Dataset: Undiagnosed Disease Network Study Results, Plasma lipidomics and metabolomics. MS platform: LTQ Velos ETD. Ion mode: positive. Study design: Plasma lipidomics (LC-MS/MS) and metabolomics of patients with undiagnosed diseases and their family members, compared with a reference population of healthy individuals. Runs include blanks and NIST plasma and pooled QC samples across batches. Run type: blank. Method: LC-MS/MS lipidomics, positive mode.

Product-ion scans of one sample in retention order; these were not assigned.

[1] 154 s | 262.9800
S (40-100%): 104.9921
W (0-10%): 180.9785

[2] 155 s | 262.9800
S (40-100%): 132.1234 245.1583
M (10-40%): 105.0078
W (0-10%): 113.1154 123.0800 175.1547 180.9254 203.1169 205.1489 217.2491 219.2426 227.1519 244.2642 246.1033

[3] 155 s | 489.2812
S (40-100%): 471.2196 472.2959 480.7978
M (10-40%): 359.2726 389.3779 401.3344 407.1289 429.2639 431.3160 453.3351 454.1949
W (0-10%): 317.2795 331.1099 345.1163 357.2309 412.3247 445.3833 477.8869

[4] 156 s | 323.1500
S (40-100%): 263.0691 305.1560
M (10-40%): 123.0801 179.0916 193.0725 209.1001 223.1330 235.1113 265.0855 277.1636 287.1371
W (0-10%): 137.0940 165.0996 175.1365 245.1686 249.1388 281.1711 304.1021

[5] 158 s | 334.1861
S (40-100%): 317.1296
M (10-40%): 95.1105 97.1270 99.0312 101.1201 109.1347 110.9969 113.0505 115.1312 149.0194 157.0611 166.9392 169.1172 171.1311 215.1817 257.2439 274.2054 316.2220

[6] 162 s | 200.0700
S (40-100%): 140.0691 159.0859
M (10-40%): 182.2130
W (0-10%): 158.1265

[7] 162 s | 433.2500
S (40-100%): 415.3238 416.2704
M (10-40%): 398.2285
W (0-10%): 303.1892 318.9817 321.0118 323.0479 345.2010 359.2823 371.2536 373.1917 375.3382 382.4461 387.2740 389.2531 391.1593 397.2691

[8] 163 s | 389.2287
S (40-100%): 123.0417 123.0795 238.0797 246.9898 331.1832 370.4449 371.1810

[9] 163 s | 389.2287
S (40-100%): 371.1664 372.2162
M (10-40%): 329.1898 354.2501
W (0-10%): 257.1980 269.1287 291.1386 293.3025 301.1505 306.9762 311.1366 313.0654 327.3944 331.2405 343.2566 345.3931 353.3264

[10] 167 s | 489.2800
S (40-100%): 471.2562 472.2422 480.8083
M (10-40%): 283.1930 359.2215 369.2449 391.1728 401.2650 412.1449 415.4363 429.2574 431.1681 445.2647 453.4113 454.2913 470.3955 477.8454
W (0-10%): 417.2720

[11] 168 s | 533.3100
S (40-100%): 515.3506 516.2927 524.8329
M (10-40%): 403.2307 435.1581 473.3139 475.2205 497.3246 498.2076 514.7162 522.0662
W (0-10%): 255.1252 311.1549 360.4406 433.2573 459.2968 482.2306 489.2101

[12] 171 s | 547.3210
S (40-100%): 417.3170 528.6719 529.4066 530.3010
M (10-40%): 303.1102 343.3159 357.1877 415.2881 433.2547 449.1891 459.2674 487.1937 489.2497 501.3920 503.1621 511.2821 512.3030 538.7644

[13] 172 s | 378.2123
S (40-100%): 99.0788 115.1368 123.1469 157.0681 343.2789 360.3972 361.2934
M (10-40%): 101.1045 111.1121 112.9858 137.1538 139.0999 141.0809 142.1088 154.9703 171.0995 248.2079 318.1703

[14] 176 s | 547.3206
S (40-100%): 417.3125 512.2821 528.6382 529.4238 530.3016
M (10-40%): 343.1306 427.1736 433.2916 443.3319 449.2090 459.2459 485.4757 487.3157 489.2569 501.3874 503.1668 511.4388 538.7482

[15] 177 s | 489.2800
S (40-100%): 471.2349 472.2431 480.9007
M (10-40%): 359.1930 401.3400 429.2664 431.2902 443.3188 454.3022
W (0-10%): 123.1226 169.1313 283.1834 391.1290 412.2797 413.3523 453.3713 461.2841 477.7541

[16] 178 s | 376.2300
S (40-100%): 157.0277 341.1416 359.1792
M (10-40%): 97.0607 99.0608 358.3687
W (0-10%): 101.1142 109.1488 113.0685 115.1279 123.0762 127.0394 141.0528 169.1000 171.1239 215.0178 299.2220 301.1997

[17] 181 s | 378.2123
S (40-100%): 97.1232 98.9879 115.0532 157.0122 360.1948 361.1521
M (10-40%): 101.1100 112.9456 123.0451 127.0660 141.1644 155.1148 248.1230 289.3147 311.1552 315.2788 318.0736 343.1392

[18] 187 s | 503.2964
S (40-100%): 485.3014 486.3224
M (10-40%): 123.0298 255.2328 286.2364 297.1651 328.7334 373.2423 383.2100 405.0193 415.2195 421.1930 443.2869 445.2533 459.3617 467.3182 468.2513
W (0-10%): 457.3100

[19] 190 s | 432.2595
S (40-100%): 415.2783 416.2370
M (10-40%): 397.3746 398.2815
W (0-10%): 114.0572 275.1484 303.3040 319.1588 320.9945 323.0468 335.2724 345.1565 356.3457 359.2115 373.3214 375.2727 382.3279 387.4633

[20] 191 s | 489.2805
S (40-100%): 471.3072 472.2581 480.8398
M (10-40%): 359.2228 391.0827 401.2520 412.1013 425.1990 429.2537 431.3292 445.2840 453.3548 454.3296 470.3897
W (0-10%): 255.2272 317.1482 369.1541 385.4346

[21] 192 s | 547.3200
S (40-100%): 512.3785 528.6192 529.4205 530.3016
M (10-40%): 249.2009 343.3084 417.2735 429.2364 449.1927 452.3741 459.3537 471.2995 473.3794 487.2463 489.4395 501.4598 503.3227 511.3742

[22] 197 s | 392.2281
S (40-100%): 374.2923 375.1747
M (10-40%): 97.0656 99.0402 101.0741 111.0782 113.0695 115.0780 149.0967 157.0312 171.0385 262.2516 280.1090 329.1950 332.1959 357.1559
W (0-10%): 127.0919 373.4183

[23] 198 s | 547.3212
S (40-100%): 512.3231 528.6575 529.4293 530.4037
M (10-40%): 269.1927 327.1854 343.1240 417.3548 443.0643 459.2981 472.3029 473.3613 487.3635 489.1998 501.4557 503.3297 511.3667
W (0-10%): 470.3652

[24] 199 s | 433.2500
S (40-100%): 415.2784 416.2258
M (10-40%): 373.2361 397.3552 398.2740
W (0-10%): 99.1292 113.0421 127.1017 233.1552 289.2457 303.1667 320.9987 345.2268 356.2529 375.2716 387.2726 389.2387 414.3439

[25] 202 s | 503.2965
S (40-100%): 485.2546 486.3077
M (10-40%): 373.3270 415.0963 443.2786 445.3377 468.3111
W (0-10%): 123.0706 177.1292 256.1809 264.2450 281.1266 330.1749 333.1780 371.1497 405.2345 484.3418 494.5374

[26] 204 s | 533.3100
S (40-100%): 403.2233 473.1439 498.3262 514.8320 515.4403 516.2634 524.9415
M (10-40%): 327.1875 331.1865 435.2210 445.2859 456.2874 459.2334 469.4726 471.2876 475.3957 489.1105 497.0602

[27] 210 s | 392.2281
S (40-100%): 374.3898 375.2104
M (10-40%): 99.1235 113.1295 123.0878 149.0750 157.0562 280.2704 329.3392 357.1602
W (0-10%): 101.0343 111.1079 125.1629 127.1295 141.1735 304.2259 315.2379 356.3432

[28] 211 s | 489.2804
S (40-100%): 471.1919 472.2416 480.8032
M (10-40%): 341.1230 359.2578 401.2737 429.3359 431.2207 454.3655 477.6591
W (0-10%): 122.9882 213.1783 299.2270 357.2123 361.3076 391.1861 445.2733 453.1917

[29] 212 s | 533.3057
S (40-100%): 515.2985 516.3997 524.9573
M (10-40%): 347.1839 403.3223 445.3136 457.4021 471.4120 473.2389 475.3350 489.2719 497.3184 498.3557
W (0-10%): 183.1470 325.0829 360.2419 435.2567 459.3534

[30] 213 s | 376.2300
S (40-100%): 359.0940
M (10-40%): 97.0798 99.0049 157.0711 341.2111
W (0-10%): 109.1440 111.0520 113.0779 123.1326 141.0993 169.1296 299.1554 301.2137 316.1396

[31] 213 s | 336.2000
S (40-100%): 95.0852 97.0649 113.0600 115.0750 123.0805 131.0704 138.0913 267.7231 318.1729 318.2096
M (10-40%): 109.1289 117.0444 124.0291 150.8451 156.0256

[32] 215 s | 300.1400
S (40-100%): 283.1478
M (10-40%): 254.1114 282.1565
W (0-10%): 199.1751 200.1151 240.1833 264.1917 265.1833

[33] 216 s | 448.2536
S (40-100%): 431.2691
M (10-40%): 99.1094 109.1390 111.1227 113.0499 115.1096 123.0579 141.0457 157.1574 169.0466 301.1676 318.2010 371.2992 413.2799 430.3585
W (0-10%): 97.0533 388.2711 429.3247

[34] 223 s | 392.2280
S (40-100%): 374.2450 375.1436
M (10-40%): 97.0830 99.0502 111.1317 113.0864 115.0430 149.0659 157.0489 332.1809 357.1833
W (0-10%): 141.0725 149.9804 169.0471 262.1620 280.2095 329.1988 373.3005

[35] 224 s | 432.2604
S (40-100%): 415.1549 416.1981
M (10-40%): 398.2753
W (0-10%): 123.0602 127.0269 303.1965 321.1757 335.1806 345.0588 373.1575 375.1765 382.3491 387.2453 397.2444

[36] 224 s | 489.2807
S (40-100%): 471.2343 472.3087 480.8999
M (10-40%): 359.3113 401.2492 429.2989 431.1863 445.4153 453.1571 454.2398
W (0-10%): 211.2251 267.2884 338.1267 341.2811 369.2716 391.1341 412.3090 443.3421

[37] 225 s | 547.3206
S (40-100%): 529.2344 530.3289
M (10-40%): 417.3250 449.2112 459.2724 487.3360 501.3947 503.3157 511.3332 512.3755
W (0-10%): 123.1512 248.2383 339.2613 344.2654 345.2339 443.3729 473.2474 489.3879

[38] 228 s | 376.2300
S (40-100%): 157.1073 341.1732 359.0964
M (10-40%): 99.0613
W (0-10%): 97.0785 101.1143 113.0514 115.1126 123.1368 125.1220 141.1121 299.1413 313.2598 316.2467

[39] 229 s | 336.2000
S (40-100%): 318.2939 319.1912
M (10-40%): 97.0818 101.0937 115.0232 123.0695 222.1434 276.2753
W (0-10%): 99.0511 141.0620 143.0910 206.2476 226.1621 278.2277 285.1416 294.1766 300.1861 301.1474

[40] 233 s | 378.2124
S (40-100%): 97.0776 99.0606 115.0629 157.1377 343.1790 360.3855 361.2975
M (10-40%): 101.0720 111.1490 113.1157 123.0312 127.1082 137.1343 141.1636 171.1768 248.1719 318.2818 327.3166

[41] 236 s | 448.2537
S (40-100%): 431.1911
M (10-40%): 97.1154 99.0906 109.0628 113.1063 115.1438 123.0513 157.0709 169.0542 318.1851 371.2256 413.2263 429.3602 430.3369
W (0-10%): 111.1402 204.1125 381.2246 388.2436

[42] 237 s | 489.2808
S (40-100%): 471.3419 472.2628 480.7229
M (10-40%): 181.1691 211.0549 255.2620 391.1412 401.1992 412.3557 429.1814 431.3055 453.2997 454.2341
W (0-10%): 283.2159 285.1700 375.1796 438.1982 470.4286

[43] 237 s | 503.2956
S (40-100%): 485.3279 486.2744
M (10-40%): 253.1930 286.1853 373.2921 405.1306 415.2583 443.1927 445.2215 459.2570 468.2886
W (0-10%): 123.0941 227.1477 281.2661 371.2936 439.4585 457.3236 493.8301

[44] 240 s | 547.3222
S (40-100%): 529.2849 530.2441
M (10-40%): 417.3000 449.0397 459.2491 487.3137 489.3175 503.3319 511.2735 512.3682 528.4893
W (0-10%): 179.1398 245.0858 303.2679 359.0501 471.3528 473.2206 538.5741

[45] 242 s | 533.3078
S (40-100%): 473.2525 498.2745 515.3921 516.2770 524.8143
M (10-40%): 255.1569 327.2388 347.1785 403.2439 419.1886 435.1538 445.3333 475.3102 487.3547 497.1299 514.5409 521.9783 525.4578

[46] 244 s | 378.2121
S (40-100%): 97.0916 99.0486 157.1476 360.2975 361.1432
M (10-40%): 101.0131 111.1399 113.1131 115.1103 123.1113 125.1341 153.1649 155.0712 181.1610 219.9662 231.1475 248.2089 343.2854

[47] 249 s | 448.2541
S (40-100%): 318.2520 413.2997 431.2835
M (10-40%): 97.0852 99.0672 109.0513 113.1298 115.0296 123.0708 141.0528 157.0886 169.0647 204.0390 243.1124 371.1667 429.3315 430.4368
W (0-10%): 111.0334

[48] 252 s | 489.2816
S (40-100%): 471.1895 472.3075 480.8952
M (10-40%): 123.1091 359.2188 401.3541 412.2966 429.2119 431.2706 443.3163 445.3130 453.3580 454.2421 480.2165
W (0-10%): 255.2042 269.1069 271.2715 369.2730

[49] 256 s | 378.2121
S (40-100%): 113.0723 115.0675 157.1527 360.1486 361.2292
M (10-40%): 101.1315 109.0763 111.1149 123.1130 137.1573 141.0996 155.1898 169.1614 191.2474 231.1139 248.2691 318.2154 343.2726

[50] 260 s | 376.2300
S (40-100%): 157.0562 341.1727 359.1808
M (10-40%): 99.0365 113.0941 169.1058 358.3205
W (0-10%): 97.0487 101.0436 109.0459 111.0909 115.0709 123.1325 299.1685 301.0345 316.3158

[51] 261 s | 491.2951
S (40-100%): 457.2204 474.3752 475.2968
M (10-40%): 113.1020 115.1012 123.1009 141.1392 157.0624 169.1113 362.2981 415.3006 432.3521 441.3311 456.3091 473.3312
W (0-10%): 99.1211 137.0743 439.3694

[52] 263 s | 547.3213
S (40-100%): 529.4619 530.3212
M (10-40%): 415.3074 417.2171 449.0674 459.2542 471.2755 473.0915 487.2171 489.3171 503.3174 511.5335 512.3980 528.8084
W (0-10%): 229.2162 297.0854 335.2898 374.3177

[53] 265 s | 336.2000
S (40-100%): 97.0645 115.0747 138.0914 222.1484 318.2091
M (10-40%): 152.8552 179.1084 204.1386 209.8903 239.8720 273.2271 284.9365 318.1726

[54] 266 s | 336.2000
S (40-100%): 318.2112 319.1446
M (10-40%): 101.0899 115.1014 123.1051 301.2812
W (0-10%): 99.1123 131.0723 157.1069 164.1324 165.1953 171.1683 204.9258 222.0578 234.0906 276.2539 290.2420 300.1777

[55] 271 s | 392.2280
S (40-100%): 357.1498 374.2570 375.2347
M (10-40%): 97.0802 99.0051 111.1394 113.0513 115.0745 123.0615 127.1110 148.9735 156.9835 169.0722 262.1492 280.2136 341.1241 356.2966 373.2631

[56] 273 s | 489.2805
S (40-100%): 471.3103 472.2306 480.7291
M (10-40%): 359.1422 401.1576 429.3453 431.1812 443.2987 453.3429 454.2689 470.5486
W (0-10%): 137.1810 356.9336 387.1908 391.3234 411.9641 438.3532 445.3638

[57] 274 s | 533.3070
S (40-100%): 515.1818 516.2126 524.7589
M (10-40%): 343.1674 403.0875 433.1696 435.2343 445.3094 458.5148 471.4309 473.3369 475.2701 489.2527 497.3198 498.3352
W (0-10%): 123.1599 255.0638 521.9355

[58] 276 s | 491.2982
S (40-100%): 457.3565 474.5057 475.3625
M (10-40%): 113.1363 123.0764 137.1622 139.0913 141.1225 156.9861 360.2810 362.3380 415.2349 425.4436 429.3468 432.2864 473.5525
W (0-10%): 243.0600 345.1951

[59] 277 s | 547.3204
S (40-100%): 529.4083 530.2957
M (10-40%): 123.0441 417.2387 470.4318 471.2964 473.1107 487.2741 503.2351 511.3229 512.2648 528.6911
W (0-10%): 329.2492 433.2866 447.2305 449.1954 459.3863 489.2756

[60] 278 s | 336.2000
S (40-100%): 318.2172 319.2122
M (10-40%): 101.1180 115.0507 123.1491 222.2262 276.1743 278.1863 285.1992 300.2771 301.0545
W (0-10%): 109.1356 113.1487 164.1351 224.1677 236.2139 282.1724 292.2007
